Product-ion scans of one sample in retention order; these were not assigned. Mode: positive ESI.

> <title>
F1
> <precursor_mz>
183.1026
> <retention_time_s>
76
#Peak m/z;Int.
159.9669;1.000
123.0760;0.720
167.0443;0.634
95.0745;0.476
148.9794;0.402
178.0412;0.134
END

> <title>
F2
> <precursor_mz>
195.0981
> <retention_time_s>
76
#Peak m/z;Int.
195.0964;1.000
159.1149;0.064
165.0347;0.064
END

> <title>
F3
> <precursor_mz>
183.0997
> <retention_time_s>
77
#Peak m/z;Int.
183.0971;1.000
105.0401;0.129
159.9633;0.109
177.9576;0.092
97.9706;0.088
177.9867;0.074
175.0089;0.065
141.0568;0.057
END

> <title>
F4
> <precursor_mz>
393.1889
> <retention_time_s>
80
#Peak m/z;Int.
233.0758;1.000
207.0664;0.193
234.0734;0.193
183.0970;0.183
235.0850;0.110
232.9841;0.107
371.0666;0.102
199.0590;0.095
233.0056;0.095
182.0834;0.092
END

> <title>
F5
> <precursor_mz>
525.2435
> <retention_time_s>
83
#Peak m/z;Int.
365.1337;1.000
337.1010;0.246
366.1273;0.231
337.0541;0.072
367.1463;0.071
338.1058;0.063
433.9077;0.058
339.1040;0.055
247.0534;0.053
302.9825;0.052
END

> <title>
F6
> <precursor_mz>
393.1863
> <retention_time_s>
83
#Peak m/z;Int.
233.0746;1.000
183.0948;0.119
234.0890;0.115
271.0460;0.074
209.0972;0.065
235.0827;0.065
195.0673;0.064
221.1213;0.064
172.8827;0.058
234.0465;0.058
END

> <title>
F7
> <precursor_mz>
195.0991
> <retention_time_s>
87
#Peak m/z;Int.
195.0971;1.000
173.9763;0.166
149.0231;0.090
END

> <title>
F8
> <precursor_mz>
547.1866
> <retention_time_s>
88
#Peak m/z;Int.
337.1039;1.000
338.1137;0.224
233.0731;0.125
337.9894;0.038
337.0223;0.033
337.0047;0.028
338.0428;0.026
235.0583;0.025
482.1588;0.024
END

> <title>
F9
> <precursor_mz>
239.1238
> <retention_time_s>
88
#Peak m/z;Int.
163.0757;1.000
163.0388;0.299
95.0886;0.226
118.1020;0.114
233.0765;0.101
219.2213;0.030
END

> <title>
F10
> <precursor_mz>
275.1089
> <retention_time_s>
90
#Peak m/z;Int.
275.1067;1.000
257.2328;0.214
95.0862;0.173
251.9393;0.173
259.1177;0.089
244.9990;0.081
247.0936;0.076
END

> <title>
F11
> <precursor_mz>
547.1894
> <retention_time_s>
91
#Peak m/z;Int.
337.1040;1.000
338.1084;0.263
233.0779;0.199
337.0424;0.073
339.1132;0.067
234.0807;0.045
338.0334;0.031
337.1776;0.024
133.9691;0.024
183.1015;0.023
END

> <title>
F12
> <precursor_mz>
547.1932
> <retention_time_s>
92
#Peak m/z;Int.
337.1042;1.000
338.1078;0.162
233.0774;0.136
339.1081;0.041
234.0880;0.024
END

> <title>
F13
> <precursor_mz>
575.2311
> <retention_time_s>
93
#Peak m/z;Int.
365.1362;1.000
337.1053;0.911
261.1075;0.420
366.1428;0.211
233.0778;0.183
338.1106;0.140
262.1119;0.133
366.1096;0.133
337.0491;0.070
367.1443;0.068
END

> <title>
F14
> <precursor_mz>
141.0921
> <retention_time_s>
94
#Peak m/z;Int.
97.0563;1.000
95.0813;0.729
97.0076;0.605
123.0779;0.427
END

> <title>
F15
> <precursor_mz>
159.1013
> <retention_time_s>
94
#Peak m/z;Int.
141.0913;1.000
159.0976;0.501
141.0621;0.370
97.0690;0.249
95.0817;0.202
136.0378;0.145
97.0587;0.135
125.0018;0.131
140.0791;0.040
END

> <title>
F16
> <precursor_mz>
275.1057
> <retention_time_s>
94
#Peak m/z;Int.
217.0803;1.000
259.1190;1.000
262.8813;0.895
163.0767;0.860
267.0587;0.737
203.0356;0.667
145.1696;0.561
231.0839;0.561
235.0696;0.386
END

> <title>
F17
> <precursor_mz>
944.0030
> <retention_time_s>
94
#Peak m/z;Int.
944.0053;1.000
385.8667;0.185
677.9781;0.119
312.8561;0.082
476.1253;0.080
344.9211;0.068
626.9736;0.068
466.0078;0.066
678.9427;0.064
323.1486;0.049
END

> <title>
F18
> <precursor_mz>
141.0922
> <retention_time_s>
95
#Peak m/z;Int.
97.0693;1.000
93.0692;0.575
95.0813;0.508
113.1020;0.408
131.9635;0.383
97.0440;0.150
END

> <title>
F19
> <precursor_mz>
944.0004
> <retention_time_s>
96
#Peak m/z;Int.
943.9981;1.000
333.0480;0.101
181.0787;0.084
677.7662;0.081
546.8480;0.059
928.2318;0.047
366.1445;0.044
779.0282;0.044
573.1077;0.028
779.7970;0.025
END

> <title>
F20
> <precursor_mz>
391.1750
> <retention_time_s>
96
#Peak m/z;Int.
233.0811;1.000
181.0818;0.344
233.1300;0.231
340.0922;0.205
331.1823;0.160
201.0808;0.121
234.0676;0.118
239.0701;0.115
389.2614;0.105
283.0378;0.100
END

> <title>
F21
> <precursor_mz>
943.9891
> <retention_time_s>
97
#Peak m/z;Int.
414.3514;1.000
566.9567;1.000
756.7227;0.906
181.0725;0.868
443.0323;0.830
551.1775;0.774
316.0062;0.717
902.0216;0.698
770.8810;0.661
284.0359;0.604
END

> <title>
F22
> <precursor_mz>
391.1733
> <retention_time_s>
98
#Peak m/z;Int.
233.0785;1.000
234.0785;0.141
305.0875;0.109
149.0272;0.106
181.0719;0.069
371.0678;0.068
125.0887;0.064
233.0360;0.063
382.2958;0.051
167.0174;0.050
END

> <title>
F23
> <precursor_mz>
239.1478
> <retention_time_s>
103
#Peak m/z;Int.
239.1455;1.000
133.0866;0.316
163.0705;0.296
89.0592;0.246
177.1084;0.122
221.0453;0.065
133.0445;0.060
218.0443;0.058
107.0664;0.057
195.0595;0.057
END

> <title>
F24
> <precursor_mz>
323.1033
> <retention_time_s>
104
#Peak m/z;Int.
277.0957;1.000
323.1077;0.337
321.1504;0.210
167.1456;0.206
207.0512;0.163
283.2751;0.106
277.0465;0.097
277.2457;0.097
278.1010;0.097
295.0966;0.097
END

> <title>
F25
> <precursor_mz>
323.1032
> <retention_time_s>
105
#Peak m/z;Int.
277.0964;1.000
323.1017;0.314
106.0915;0.239
251.0862;0.201
303.1165;0.186
124.9937;0.179
283.2511;0.176
95.0836;0.173
251.0656;0.173
171.1065;0.170
END

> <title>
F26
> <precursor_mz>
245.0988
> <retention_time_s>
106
#Peak m/z;Int.
245.0983;1.000
193.0392;0.228
194.0496;0.177
229.1059;0.169
214.0714;0.146
END

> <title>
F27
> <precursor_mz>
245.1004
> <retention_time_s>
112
#Peak m/z;Int.
228.1501;1.000
229.0771;0.877
186.1044;0.842
89.0207;0.702
235.0943;0.667
210.0781;0.632
168.1088;0.614
221.0668;0.614
211.1036;0.439
169.0936;0.246
END

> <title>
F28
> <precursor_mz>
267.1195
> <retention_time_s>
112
#Peak m/z;Int.
265.2538;1.000
256.9998;0.423
123.0791;0.351
247.2239;0.345
218.0838;0.309
197.0529;0.297
99.1048;0.292
112.1234;0.292
127.1113;0.286
227.0684;0.274
END

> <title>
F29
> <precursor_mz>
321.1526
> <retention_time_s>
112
#Peak m/z;Int.
321.1539;1.000
303.1382;0.826
149.0666;0.177
106.0422;0.156
165.0934;0.146
243.0679;0.146
303.0455;0.138
251.0793;0.127
269.0495;0.127
279.1359;0.120
END

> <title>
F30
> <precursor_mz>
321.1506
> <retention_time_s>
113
#Peak m/z;Int.
321.1510;1.000
303.1383;0.229
303.0948;0.084
293.1785;0.076
303.2112;0.062
305.1461;0.058
276.0584;0.056
188.1090;0.054
195.0962;0.053
171.9715;0.046
END

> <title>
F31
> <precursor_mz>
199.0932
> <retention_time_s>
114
#Peak m/z;Int.
199.0915;1.000
181.1232;0.106
181.0550;0.094
183.0883;0.094
155.0627;0.085
END

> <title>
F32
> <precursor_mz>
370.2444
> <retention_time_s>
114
#Peak m/z;Int.
220.1550;1.000
221.1537;1.000
114.0938;0.913
175.1448;0.870
241.0335;0.812
214.0975;0.782
223.0982;0.768
172.0685;0.754
277.2176;0.754
281.0092;0.667
END

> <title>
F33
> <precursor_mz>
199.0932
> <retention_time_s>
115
#Peak m/z;Int.
199.0923;1.000
95.0854;0.207
165.0954;0.079
181.0883;0.077
99.0478;0.076
181.0133;0.075
183.0975;0.064
107.0659;0.059
184.1075;0.045
183.0732;0.043
END

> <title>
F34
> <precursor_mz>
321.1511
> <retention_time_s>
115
#Peak m/z;Int.
321.1520;1.000
303.1388;0.607
304.1486;0.035
278.0845;0.033
144.0616;0.027
239.0464;0.024
167.0559;0.022
268.2043;0.018
303.0561;0.018
259.0648;0.017
END

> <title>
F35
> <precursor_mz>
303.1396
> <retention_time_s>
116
#Peak m/z;Int.
303.1358;1.000
220.8741;0.183
263.1641;0.173
301.0447;0.167
181.0265;0.163
253.0785;0.160
247.0885;0.154
104.8780;0.141
285.2167;0.141
198.9488;0.128
END

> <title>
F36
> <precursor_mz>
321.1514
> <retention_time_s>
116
#Peak m/z;Int.
321.1501;1.000
303.1403;0.674
304.1325;0.065
207.1302;0.046
319.2254;0.045
303.0665;0.038
299.1125;0.035
173.1347;0.031
90.9765;0.030
319.1978;0.030
END

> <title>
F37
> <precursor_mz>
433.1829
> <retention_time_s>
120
#Peak m/z;Int.
233.0757;1.000
234.0829;0.240
223.0877;0.225
431.2478;0.086
173.1304;0.075
219.1472;0.071
225.1154;0.071
415.0687;0.070
163.0351;0.069
287.1421;0.066
END

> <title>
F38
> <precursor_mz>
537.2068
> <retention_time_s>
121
#Peak m/z;Int.
337.1051;1.000
303.0875;0.662
338.1095;0.208
435.1266;0.163
365.1324;0.084
304.0687;0.074
348.1034;0.064
434.1076;0.051
304.0906;0.049
151.0499;0.048
END

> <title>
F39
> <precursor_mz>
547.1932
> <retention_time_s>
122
#Peak m/z;Int.
337.1050;1.000
338.1120;0.209
233.0826;0.101
365.1400;0.048
234.0823;0.044
336.3674;0.032
526.1546;0.030
417.0993;0.030
224.1442;0.028
226.1462;0.028
END

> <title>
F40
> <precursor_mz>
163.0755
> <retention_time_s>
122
#Peak m/z;Int.
163.0795;1.000
105.0339;0.506
111.0737;0.143
135.0686;0.114
116.0829;0.060
END

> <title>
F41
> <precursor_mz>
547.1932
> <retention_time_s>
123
#Peak m/z;Int.
337.1043;1.000
233.0773;0.203
338.1063;0.194
337.0193;0.057
365.1330;0.040
336.9740;0.033
337.1520;0.023
233.0277;0.023
234.0846;0.023
339.1153;0.023
END

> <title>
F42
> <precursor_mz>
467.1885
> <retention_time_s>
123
#Peak m/z;Int.
467.1878;1.000
267.1467;0.043
449.1520;0.039
203.0475;0.032
233.0873;0.030
365.1477;0.030
265.1061;0.029
169.0481;0.029
347.1555;0.029
345.0182;0.028
END

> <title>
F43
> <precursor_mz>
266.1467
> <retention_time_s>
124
#Peak m/z;Int.
247.1242;1.000
266.1453;0.683
189.1303;0.644
187.1148;0.608
229.1142;0.555
193.0894;0.489
183.1189;0.476
217.1212;0.397
135.0787;0.383
201.1311;0.366
END

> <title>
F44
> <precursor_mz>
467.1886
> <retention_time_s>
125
#Peak m/z;Int.
467.1892;1.000
449.1659;0.133
258.0906;0.110
277.0963;0.103
257.0846;0.101
190.1513;0.099
267.1276;0.099
187.0689;0.096
296.1052;0.092
465.1163;0.090
END

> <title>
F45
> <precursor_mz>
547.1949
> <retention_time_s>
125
#Peak m/z;Int.
337.1018;1.000
338.1097;0.152
233.0757;0.105
303.0900;0.039
321.0976;0.029
204.1488;0.027
366.1160;0.027
371.0551;0.026
166.8545;0.025
234.0802;0.025
END

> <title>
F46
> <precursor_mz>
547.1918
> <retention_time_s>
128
#Peak m/z;Int.
337.1029;1.000
338.1071;0.160
233.0763;0.157
337.0065;0.032
365.1450;0.032
303.0886;0.028
204.1585;0.027
303.0636;0.022
236.0946;0.022
349.1242;0.021
END

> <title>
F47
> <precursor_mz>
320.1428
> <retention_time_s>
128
#Peak m/z;Int.
320.1451;1.000
261.1239;0.518
303.1422;0.302
105.0377;0.293
111.0825;0.232
231.0296;0.185
170.0320;0.176
250.8909;0.163
283.1624;0.157
159.0664;0.154
END

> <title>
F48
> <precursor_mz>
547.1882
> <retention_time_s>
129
#Peak m/z;Int.
337.1031;1.000
338.1093;0.195
233.0780;0.103
337.0189;0.045
367.1283;0.045
339.1096;0.041
365.1149;0.035
231.0503;0.032
185.0851;0.023
231.0714;0.023
END

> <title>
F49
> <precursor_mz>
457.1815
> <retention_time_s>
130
#Peak m/z;Int.
457.1795;1.000
393.2085;0.764
394.2110;0.100
375.1980;0.045
241.1306;0.043
185.0749;0.028
395.2104;0.024
187.1275;0.024
251.1179;0.024
396.1703;0.022
END

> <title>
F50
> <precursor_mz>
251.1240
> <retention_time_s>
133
#Peak m/z;Int.
251.1226;1.000
174.1031;0.059
169.0021;0.057
209.0677;0.057
216.0227;0.054
189.0186;0.049
219.1002;0.047
249.0492;0.042
243.0703;0.035
225.1523;0.029
END

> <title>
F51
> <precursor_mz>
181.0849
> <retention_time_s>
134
#Peak m/z;Int.
135.0771;1.000
153.0970;0.866
159.9716;0.773
163.0814;0.445
115.0434;0.387
153.1193;0.378
136.0168;0.302
END

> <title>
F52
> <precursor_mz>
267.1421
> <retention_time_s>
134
#Peak m/z;Int.
239.1513;1.000
185.0765;0.742
241.0128;0.697
165.1663;0.674
239.0860;0.629
249.0759;0.629
265.2365;0.584
196.1479;0.550
105.0311;0.539
135.0721;0.528
END

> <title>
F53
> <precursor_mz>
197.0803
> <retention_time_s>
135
#Peak m/z;Int.
179.0626;1.000
182.0415;0.707
137.0967;0.612
181.0921;0.605
149.0189;0.465
151.0431;0.420
181.0495;0.414
133.1064;0.395
178.1292;0.363
183.0513;0.350
END

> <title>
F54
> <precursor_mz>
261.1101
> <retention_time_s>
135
#Peak m/z;Int.
261.1077;1.000
211.0388;0.047
247.0832;0.043
244.1452;0.040
106.0260;0.039
208.1285;0.037
187.1529;0.036
102.0334;0.035
207.0815;0.034
169.0829;0.034
END

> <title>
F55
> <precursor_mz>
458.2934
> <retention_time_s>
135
#Peak m/z;Int.
458.2940;1.000
261.1068;0.152
223.0956;0.110
220.1567;0.104
158.0845;0.082
220.9863;0.078
308.1907;0.076
101.0552;0.069
267.0892;0.066
393.2138;0.063
END

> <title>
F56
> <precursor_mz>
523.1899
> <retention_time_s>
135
#Peak m/z;Int.
337.1048;1.000
338.1031;0.220
365.1393;0.106
209.0749;0.079
299.9176;0.059
365.1029;0.056
337.0347;0.052
371.0848;0.052
209.0461;0.051
277.1107;0.048
END

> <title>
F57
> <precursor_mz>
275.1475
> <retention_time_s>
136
#Peak m/z;Int.
275.1459;1.000
198.1469;0.174
216.1590;0.113
258.1711;0.073
107.0896;0.069
214.1417;0.065
258.1248;0.058
209.0981;0.051
246.0813;0.051
259.1539;0.051
END

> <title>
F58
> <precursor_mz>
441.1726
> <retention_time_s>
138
#Peak m/z;Int.
441.1691;1.000
233.0719;0.299
184.0736;0.085
331.2253;0.073
118.0803;0.071
251.1284;0.070
300.0616;0.067
165.0602;0.064
179.0711;0.063
311.0663;0.063
END

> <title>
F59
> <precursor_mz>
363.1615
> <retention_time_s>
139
#Peak m/z;Int.
363.1604;1.000
305.1531;0.073
305.1172;0.010
186.0403;0.009
181.0405;0.009
163.0432;0.008
306.1481;0.007
123.0469;0.007
347.1657;0.007
164.0706;0.007
END

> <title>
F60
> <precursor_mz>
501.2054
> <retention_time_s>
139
#Peak m/z;Int.
501.2094;1.000
437.2335;0.551
438.2468;0.154
337.0939;0.105
261.0985;0.101
283.1595;0.071
350.0999;0.067
437.1082;0.066
341.1174;0.061
107.0841;0.060
END

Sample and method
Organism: Homo sapiens
MS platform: maXis
Study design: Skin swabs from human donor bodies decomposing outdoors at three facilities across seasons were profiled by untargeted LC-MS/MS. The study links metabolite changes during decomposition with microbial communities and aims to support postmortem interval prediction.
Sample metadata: clinical group: deceased; treatment: decomposition of donor body outdoors; material: skin swab; extract: 80% methanol; method: reverse phase C18, positive ESI, maXis II
Data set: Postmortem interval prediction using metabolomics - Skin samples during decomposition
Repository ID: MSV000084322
